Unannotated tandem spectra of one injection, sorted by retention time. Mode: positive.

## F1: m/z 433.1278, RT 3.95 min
S, 30-100% | 147.0440 287.0909
M, 5-30% | 119.0491 131.0491 148.0474 167.0339 185.0444 288.0942
W, 0-5% | 91.0543 107.0491 147.0056 149.0597 168.0372 193.0495 433.1304

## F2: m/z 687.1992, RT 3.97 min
S, 30-100% | 147.0441
M, 5-30% | 105.0335 107.0491 119.0492 123.0440 148.0473 285.0753
W, 0-5% | 97.0282 131.0490 137.0598 165.0184 165.0547 177.0549 183.0285 249.0753 273.0753 291.0862 379.1180

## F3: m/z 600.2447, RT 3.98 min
S, 30-100% | 131.0491 175.0391
M, 5-30% | 105.0336 107.0491 123.0437 127.0390 132.0525 147.0440 148.0755 151.0390 176.0424 177.0551 178.0580 275.0909 287.0910 293.1014 294.1043
W, 0-5% | 69.0338

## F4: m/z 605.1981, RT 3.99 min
S, 30-100% | 131.0492 137.0598
M, 5-30% | 105.0335 107.0491 132.0526 147.0443 175.0755 177.0546 187.0753 189.0912 271.0958 275.0902 291.1010 292.1049 293.1017 311.1267 323.1276 341.1385

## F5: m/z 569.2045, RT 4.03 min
S, 30-100% | 193.0496 313.1064
M, 5-30% | 105.0335 107.0491 121.0284 121.0648 147.0441 167.0340 194.0530 211.0602 287.0909 314.1096
W, 0-5% | 97.0285 123.0440 125.0233 131.0492 179.0336 219.0653

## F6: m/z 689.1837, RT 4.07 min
S, 30-100% | 105.0336 107.0492
M, 5-30% | 121.0285 127.0390 147.0441 179.0316 267.0861 427.1001 428.1039 689.1838
W, 0-5% | 95.0491 109.0285 134.0339 135.0418 221.0421 231.0652 249.0754 307.0775

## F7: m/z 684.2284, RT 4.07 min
S, 30-100% | 105.0336 121.0284
M, 5-30% | 106.0369 107.0492 109.0285 111.0441 127.0390 231.0653 353.2300 387.1078 405.1182
W, 0-5% | 95.0492 122.0317 123.0441 139.0390 243.0653 249.0755 406.1212

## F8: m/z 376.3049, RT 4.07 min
S, 30-100% | 283.0600
M, 5-30% | 107.0492 173.1175 257.0446 271.0602 271.0959 283.0948
W, 0-5% | 81.0704 91.0546 105.0335 109.1015 137.0599 147.0443 155.1072 179.0342 197.0445 239.0347 284.0646

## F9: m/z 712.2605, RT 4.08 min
S, 30-100% | 105.0336 107.0491 121.0284 163.0391
M, 5-30% | 106.0369 123.0442 127.0391 131.0491 137.0595 147.0441 164.0421 167.0707 177.0549 213.0916 231.0649 381.1323 405.1191 492.4034

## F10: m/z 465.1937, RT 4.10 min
S, 30-100% | 107.0492 133.0648 137.0597 163.0755 309.1114 327.1224
M, 5-30% | 140.0682 145.0648 161.0599 175.0754 193.0859 247.0965 251.0705 265.0854 285.1117 297.1113 310.1152 311.1264

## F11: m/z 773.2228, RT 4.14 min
S, 30-100% | 107.0492 139.0390 151.0391 163.0391 245.0807 271.0598 459.1439
M, 5-30% | 153.0183 165.0184 213.0910 233.0810 257.0806 273.0396 273.0760 285.0750 301.0710 365.1022 393.0972

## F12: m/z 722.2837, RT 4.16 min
S, 30-100% | 105.0336 147.0441
M, 5-30% | 107.0491 137.0596 148.0472 177.0546 253.0865 287.0883 395.1122 413.1232
W, 0-5% | 121.0650 131.0488 133.0650 151.0388 165.0177 183.0290 285.0762 353.2325

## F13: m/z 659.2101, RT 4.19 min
S, 30-100% | 105.0336 107.0492 181.0471 289.0678 553.1679
M, 5-30% | 108.0525 182.0506 290.0712 395.1102 413.1211 554.1711 659.2100
W, 0-5% | 79.0544 106.0369 127.0389 129.0311 396.1132 491.1678

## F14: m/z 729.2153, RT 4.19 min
S, 30-100% | 105.0336 177.0547 181.0472 465.1161
M, 5-30% | 107.0493 145.0284 147.0440 178.0580 466.1200 729.2159
W, 0-5% | 81.0338 95.0490 106.0369 121.0648 146.0321 163.0377 182.0507 589.1682

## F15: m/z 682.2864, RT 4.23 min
S, 30-100% | 107.0492
M, 5-30% | 105.0336 108.0525 137.0597 213.0910 267.0859 353.2299
W, 0-5% | 106.0368 119.0492 127.0391 138.0630 147.0439 214.0944 231.0656 249.0755 268.0899 447.3473 492.4061

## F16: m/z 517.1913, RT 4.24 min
S, 30-100% | 107.0492 123.0440 137.0597 151.0390 257.0807 351.1230
M, 5-30% | 139.0390 147.0440 163.0390 165.0182 181.0496 195.0289 245.0808 259.0598 271.0600 311.0546 329.0651 423.1046

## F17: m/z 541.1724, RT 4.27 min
S, 30-100% | 105.0335 181.0495
M, 5-30% | 97.0285 107.0492 109.0286 123.0440 147.0441 163.0393 169.0496 182.0531 249.0757 257.0807 275.0910
W, 0-5% | 81.0337 125.0234 127.0393 139.0385 179.0329

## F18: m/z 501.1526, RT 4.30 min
S, 30-100% | 107.0492 139.0390 165.0183 183.0289 213.0911 301.0702
M, 5-30% | 123.0440 147.0052 147.0441 179.0340 195.0288 214.0947 255.0652 271.0603 273.0749 302.0728 313.0698 407.1116

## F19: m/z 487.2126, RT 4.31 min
S, 30-100% | 107.0492 213.0911 287.1274
M, 5-30% | 108.0525 119.0492 133.0648 137.0598 147.0804 153.0546 165.0547 193.0860 214.0945 275.1275 288.1307 393.1701
W, 0-5% | 149.0598 167.0706 381.1699

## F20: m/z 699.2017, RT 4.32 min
S, 30-100% | 105.0336 147.0441 181.0471 435.1051
M, 5-30% | 107.0492 148.0473 169.0262 436.1083 699.2047
W, 0-5% | 106.0369 119.0491 163.0368 182.0508 271.0573 287.0899 313.0678 541.1469 559.1570

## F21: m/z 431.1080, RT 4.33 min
S, 30-100% | 105.0336 107.0492 133.0649 431.1073
M, 5-30% | 106.0371 147.0441 163.0391 167.0342 185.0208 197.0123 275.0754 287.0925 295.0580 325.0679 325.1955 337.0684 349.0836 361.0594

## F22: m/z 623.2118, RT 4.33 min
S, 30-100% | 105.0336 107.0492 127.0390 137.0597 181.0474 257.0807 359.1105 623.2093
M, 5-30% | 71.0494 119.0492 123.0442 131.0493 147.0440 151.0390 163.0389 213.0910 351.1223 457.1641

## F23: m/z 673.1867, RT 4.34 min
S, 30-100% | 105.0336
M, 5-30% | 106.0368 107.0491 179.0316 181.0472 285.0743 393.0947 394.0984 655.1785 673.1884
W, 0-5% | 95.0491 109.0285 121.0285 135.0417 197.0421 241.0836 517.1477 656.1815

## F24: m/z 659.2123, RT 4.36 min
S, 30-100% | 105.0336 107.0492 181.0471 289.0678 553.1680 659.2105
M, 5-30% | 108.0526 127.0388 147.0426 163.0368 179.0338 182.0507 287.0885 290.0715 299.0909 395.1102 413.1206 554.1722

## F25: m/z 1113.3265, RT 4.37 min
S, 30-100% | 105.0336 107.0494
M, 5-30% | 81.0341 121.0280 127.0390 133.0264 135.0419 137.0596 147.0441 162.0293 179.0319 213.0907 273.0774 321.0646 636.9739 665.9157 824.6335 964.4922

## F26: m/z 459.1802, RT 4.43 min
S, 30-100% | 107.0492 153.0547 165.0547 213.0910 259.0963
M, 5-30% | 119.0492 166.0581 214.0944 225.0912 247.0964 260.0996 353.1385
W, 0-5% | 108.0525 137.0598 154.0580 271.0960 319.1325 365.1386

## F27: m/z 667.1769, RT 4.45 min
S, 30-100% | 105.0336 107.0491
M, 5-30% | 95.0491 108.0527 121.0283 121.0647 131.0489 137.0594 147.0439 177.0548 213.0908 267.0864 353.1017 371.1128 401.0992 667.1801
W, 0-5% | 127.0391 249.0753

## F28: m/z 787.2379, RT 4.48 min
S, 30-100% | 107.0492 139.0391 151.0392 163.0393 245.0807 271.0601 459.1440
M, 5-30% | 179.0342 197.0446 213.0912 233.0807 285.0754 287.0549 287.0910 299.0910 301.0696 339.1223 407.1129

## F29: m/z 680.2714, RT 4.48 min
S, 30-100% | 105.0336 107.0492
M, 5-30% | 106.0369 108.0525 137.0598 213.0910 267.0860 353.1103 371.1213
W, 0-5% | 95.0490 127.0388 147.0447 214.0970 231.0649 249.0754 285.0799 354.1141 492.4094

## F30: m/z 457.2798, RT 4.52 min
S, 30-100% | 457.2772
M, 5-30% | 105.0336 107.0492 147.0442 341.0336 347.0440 359.0436
W, 0-5% | 91.9270 107.0856 131.0490 153.0547 163.0395 257.0812 323.0221 329.0329 365.0534 435.0749 453.0843

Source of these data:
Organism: Mus musculus
Instrument: Q Exactive
Preparation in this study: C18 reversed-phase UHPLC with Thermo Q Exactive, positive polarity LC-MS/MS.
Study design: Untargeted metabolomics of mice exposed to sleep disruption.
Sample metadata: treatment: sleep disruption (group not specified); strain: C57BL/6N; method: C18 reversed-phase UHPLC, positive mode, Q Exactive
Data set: ONR MouseStudy
